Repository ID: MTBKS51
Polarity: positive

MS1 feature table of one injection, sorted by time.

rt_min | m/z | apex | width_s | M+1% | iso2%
4.44 | 206.051 | 7.9e1 | 3 | - | -
4.44 | 452.024 | 6.5e1 | 4 | - | -
4.44 | 398.104 | 6.0e1 | 4 | - | -
4.44 | 426.074 | 4.9e1 | 5 | - | -
4.44 | 239.064 | 4.7e1 | 3 | - | -
4.44 | 422.015 | 4.3e1 | 2 | - | -
4.44 | 431.110 | 3.6e1 | 4 | - | -
4.44 | 506.023 | 3.5e1 | 3 | - | -
4.45 | 799.315 | 1.4e2 | 3 | - | -
4.53 | 189.125 | 5.3e1 | 3 | - | -
4.53 | 154.988 | 4.3e1 | 14 | - | -
4.54 | 141.961 | 9.3e1 | 52 | - | -
4.54 | 797.332 | 4.6e1 | 2 | - | -
4.55 | 441.111 | 8.1e1 | 3 | - | -
4.55 | 107.087 | 3.9e1 | 3 | - | -
4.56 | 772.240 | 6.0e1 | 5 | - | -
4.57 | 575.159 | 1.3e2 | 4 | - | -
4.59 | 674.092 | 9.3e1 | 3 | 36 | -
4.59 | 569.066 | 5.1e1 | 4 | - | -
4.62 | 961.350 | 4.8e1 | 4 | - | -
4.63 | 961.364 | 3.6e1 | 3 | - | -
4.64 | 341.140 | 3.6e1 | 4 | - | -
4.68 | 540.232 | 1.1e2 | 3 | - | -
4.68 | 154.991 | 3.5e1 | 6 | - | -
4.69 | 783.297 | 3.7e1 | 3 | - | -
4.71 | 374.140 | 7.7e1 | 3 | - | -
4.72 | 512.198 | 7.3e1 | 3 | - | -
4.72 | 410.025 | 5.4e1 | 3 | - | -
4.74 | 113.965 | 1.4e2 | 62 | - | -
4.74 | 141.960 | 8.1e1 | 10 | - | -
4.74 | 130.067 | 5.9e1 | 5 | - | -
4.74 | 306.097 | 6.1e1 | 3 | - | -
4.74 | 310.089 | 3.4e1 | 3 | - | -
4.75 | 857.327 | 3.8e1 | 5 | - | -
4.76 | 128.954 | 7.0e1 | 49 | - | -
4.78 | 188.113 | 1.0e2 | 4 | - | -
4.79 | 186.958 | 7.4e1 | 41 | - | -
4.79 | 111.020 | 6.5e1 | 53 | - | -
4.80 | 575.167 | 8.9e1 | 5 | 31 | -
4.80 | 128.951 | 8.0e1 | 5 | - | -
4.80 | 772.234 | 4.5e1 | 4 | - | -
4.85 | 366.175 | 4.9e1 | 3 | - | -
4.85 | 350.006 | 1.3e2 | 6 | - | -
4.85 | 413.009 | 6.9e1 | 4 | - | -
4.85 | 1083.166 | 3.6e1 | 4 | - | -
4.86 | 392.038 | 1.5e2 | 5 | - | -
4.86 | 619.062 | 8.9e1 | 5 | 28 | -
4.86 | 1143.173 | 7.3e1 | 3 | - | -
4.86 | 601.056 | 5.6e1 | 5 | - | -
4.86 | 803.115 | 4.2e1 | 5 | - | -
4.87 | 379.041 | 1.5e2 | 2 | 16 | -
4.87 | 342.089 | 1.5e2 | 4 | - | -
4.87 | 1073.130 | 1.4e2 | 5 | - | -
4.87 | 1059.118 | 1.3e2 | 3 | - | -
4.87 | 503.105 | 1.2e2 | 2 | 19 | -
4.87 | 547.128 | 1.2e2 | 3 | - | -
4.87 | 1399.183 | 9.5e1 | 4 | 68 | -
4.87 | 700.616 | 9.3e1 | 4 | 81 | -
4.87 | 373.079 | 9.0e1 | 5 | - | -
4.87 | 391.060 | 8.1e1 | 4 | - | -
4.87 | 541.091 | 7.7e1 | 4 | - | -
4.87 | 664.112 | 7.5e1 | 3 | - | -
4.87 | 528.094 | 6.8e1 | 3 | - | -
4.87 | 1043.173 | 6.3e1 | 4 | 64 | -
4.87 | 870.136 | 6.0e1 | 4 | 57 | -
4.87 | 1070.144 | 5.5e1 | 3 | - | -
4.87 | 356.068 | 5.2e1 | 3 | - | -
4.87 | 559.079 | 5.2e1 | 3 | - | -
4.87 | 1072.129 | 5.0e1 | 4 | - | -
4.87 | 589.099 | 5.0e1 | 4 | - | -
4.87 | 357.068 | 4.9e1 | 4 | - | -
4.87 | 147.045 | 4.7e1 | 6 | - | -
4.87 | 1005.192 | 4.6e1 | 3 | - | -
4.87 | 667.132 | 4.6e1 | 5 | - | -
4.87 | 317.106 | 4.4e1 | 5 | - | -
4.87 | 532.109 | 4.3e1 | 4 | - | -
4.87 | 1384.234 | 4.3e1 | 4 | - | -
4.87 | 335.062 | 4.3e1 | 4 | - | -
4.87 | 886.186 | 4.3e1 | 2 | - | -
4.87 | 343.086 | 4.1e1 | 3 | - | -
4.87 | 865.141 | 3.8e1 | 2 | - | -
4.87 | 533.112 | 3.6e1 | 3 | - | -
4.88 | 513.090 | 1.5e2 | 4 | - | -
4.88 | 665.122 | 1.2e2 | 3 | - | -
4.88 | 1413.207 | 1.2e2 | 3 | - | -
4.88 | 331.114 | 1.1e2 | 3 | - | -
4.88 | 663.109 | 9.6e1 | 4 | - | -
4.88 | 326.062 | 8.0e1 | 4 | - | -
4.88 | 696.151 | 6.9e1 | 4 | - | -
4.88 | 809.308 | 5.5e1 | 4 | - | -
4.88 | 1048.668 | 5.4e1 | 3 | 114 | -
4.88 | 176.046 | 4.6e1 | 6 | - | -
4.88 | 713.130 | 4.6e1 | 3 | - | -
4.88 | 357.077 | 4.5e1 | 4 | - | -
4.88 | 1003.182 | 4.5e1 | 3 | - | -
4.88 | 677.117 | 4.0e1 | 3 | - | -
4.88 | 1017.200 | 3.8e1 | 3 | - | -
4.88 | 275.058 | 3.7e1 | 3 | - | -
4.89 | 355.060 | 8.5e1 | 7 | - | -
4.89 | 351.014 | 6.6e1 | 8 | - | -
4.89 | 372.131 | 4.8e1 | 4 | - | -
4.90 | 813.133 | 1.2e2 | 3 | - | -
4.90 | 575.163 | 7.3e1 | 5 | 45 | -
4.90 | 367.010 | 4.5e1 | 5 | - | -
4.90 | 438.024 | 3.6e1 | 5 | - | -
4.90 | 1058.097 | 3.6e1 | 4 | - | -
4.90 | 825.292 | 4.8e1 | 4 | - | -
4.90 | 179.068 | 3.7e1 | 4 | - | -
4.91 | 450.190 | 9.9e1 | 3 | - | -
4.91 | 229.979 | 7.1e1 | 8 | - | -
4.93 | 561.148 | 1.4e2 | 4 | - | -
4.93 | 365.166 | 5.3e1 | 5 | - | -
4.93 | 562.143 | 4.6e1 | 5 | - | -
4.95 | 1047.185 | 7.7e1 | 4 | - | -
4.95 | 720.101 | 6.4e1 | 6 | - | -
4.96 | 739.067 | 1.4e2 | 3 | 37 | 22
4.96 | 733.065 | 1.3e2 | 4 | - | -
4.96 | 732.068 | 8.5e1 | 4 | - | -
4.96 | 1019.193 | 8.4e1 | 3 | 61 | -
4.96 | 527.089 | 8.3e1 | 3 | - | -
4.96 | 1059.125 | 8.2e1 | 4 | - | -
4.96 | 327.063 | 7.1e1 | 7 | - | -
4.96 | 437.029 | 7.1e1 | 9 | 43 | -
4.96 | 695.129 | 5.4e1 | 2 | - | -
4.96 | 701.148 | 4.3e1 | 3 | - | -
4.96 | 1413.185 | 4.2e1 | 2 | - | -
4.96 | 356.069 | 3.9e1 | 3 | - | -
4.96 | 531.015 | 3.5e1 | 3 | - | -
4.96 | 372.124 | 1.3e2 | 6 | - | -
4.96 | 393.999 | 9.8e1 | 5 | - | -
4.96 | 529.015 | 9.7e1 | 3 | - | -
4.96 | 397.003 | 9.3e1 | 5 | - | -
4.96 | 730.068 | 8.5e1 | 4 | - | -
4.96 | 547.137 | 6.8e1 | 4 | - | -
4.96 | 251.182 | 5.2e1 | 4 | - | -
4.96 | 305.026 | 5.2e1 | 4 | - | -
4.96 | 690.075 | 3.6e1 | 5 | - | -
4.96 | 398.995 | 3.5e1 | 5 | - | -
4.97 | 680.147 | 7.6e1 | 4 | - | -
4.97 | 531.101 | 5.7e1 | 5 | - | -
4.98 | 229.976 | 6.4e1 | 3 | - | -
5.01 | 1181.269 | 8.9e1 | 4 | 69 | -
5.05 | 538.217 | 7.2e1 | 3 | - | -
5.05 | 154.993 | 4.0e1 | 8 | - | -
5.06 | 341.134 | 1.0e2 | 3 | - | -
5.06 | 191.033 | 9.1e1 | 5 | - | -
5.07 | 182.191 | 1.1e2 | 4 | 18 | -
5.10 | 317.047 | 5.1e1 | 3 | - | -
5.10 | 559.190 | 5.0e1 | 3 | - | -
5.11 | 207.142 | 4.1e1 | 5 | - | -
5.11 | 612.099 | 3.9e1 | 3 | - | -
5.12 | 191.142 | 5.2e1 | 4 | - | -
5.13 | 182.081 | 4.9e1 | 4 | - | -
5.18 | 647.113 | 1.0e2 | 8 | - | -
5.19 | 222.100 | 1.4e2 | 4 | - | -
5.19 | 384.146 | 9.1e1 | 4 | - | -
5.20 | 437.056 | 8.8e1 | 3 | - | -
5.20 | 188.112 | 7.0e1 | 3 | - | -
5.20 | 238.092 | 6.3e1 | 4 | - | -
5.20 | 209.155 | 5.8e1 | 3 | - | -
5.20 | 518.020 | 5.7e1 | 4 | - | -
5.20 | 400.139 | 5.2e1 | 3 | 33 | -
5.21 | 154.989 | 4.3e1 | 8 | - | -
5.22 | 981.335 | 7.8e1 | 4 | 47 | 19
5.22 | 982.332 | 4.9e1 | 5 | 30 | -
5.24 | 575.172 | 3.4e1 | 7 | - | -
5.25 | 111.982 | 3.7e1 | 8 | - | -
5.29 | 207.069 | 5.3e1 | 5 | - | -
5.30 | 335.057 | 5.2e1 | 9 | - | -
5.32 | 128.953 | 6.9e1 | 28 | - | -
5.33 | 747.303 | 5.8e1 | 3 | - | -
5.34 | 154.986 | 4.1e1 | 5 | - | -
5.34 | 700.259 | 4.4e1 | 4 | - | -
5.36 | 824.322 | 4.4e1 | 5 | - | -
5.37 | 154.990 | 4.5e1 | 6 | - | -
5.40 | 502.158 | 6.4e1 | 4 | 34 | -
5.40 | 440.066 | 4.4e1 | 3 | - | -
5.41 | 559.135 | 9.1e1 | 5 | - | -
5.41 | 693.094 | 7.9e1 | 4 | 49 | -
5.41 | 687.110 | 7.2e1 | 4 | - | -
5.41 | 441.046 | 7.0e1 | 3 | - | -
5.41 | 647.111 | 5.9e1 | 3 | - | -
5.41 | 635.144 | 4.8e1 | 4 | - | -
5.41 | 1224.281 | 4.4e1 | 4 | - | -
5.41 | 1238.244 | 4.4e1 | 3 | - | -
5.41 | 1206.348 | 3.5e1 | 3 | - | -
5.42 | 624.203 | 1.5e2 | 3 | 42 | -
5.42 | 1207.312 | 1.2e2 | 4 | 64 | -
5.42 | 1216.374 | 1.1e2 | 3 | 68 | -
5.42 | 692.084 | 9.2e1 | 4 | - | -
5.42 | 557.155 | 8.2e1 | 5 | - | -
5.42 | 615.151 | 8.1e1 | 5 | - | -
5.42 | 638.236 | 6.7e1 | 4 | - | -
5.42 | 1185.344 | 5.2e1 | 3 | - | -
5.42 | 482.070 | 4.1e1 | 5 | - | -
5.42 | 1230.391 | 3.7e1 | 2 | - | -
5.43 | 623.149 | 5.8e1 | 5 | - | -
5.43 | 663.133 | 5.6e1 | 4 | - | -
5.43 | 1167.321 | 5.0e1 | 2 | - | -
5.43 | 351.102 | 4.7e1 | 4 | - | -
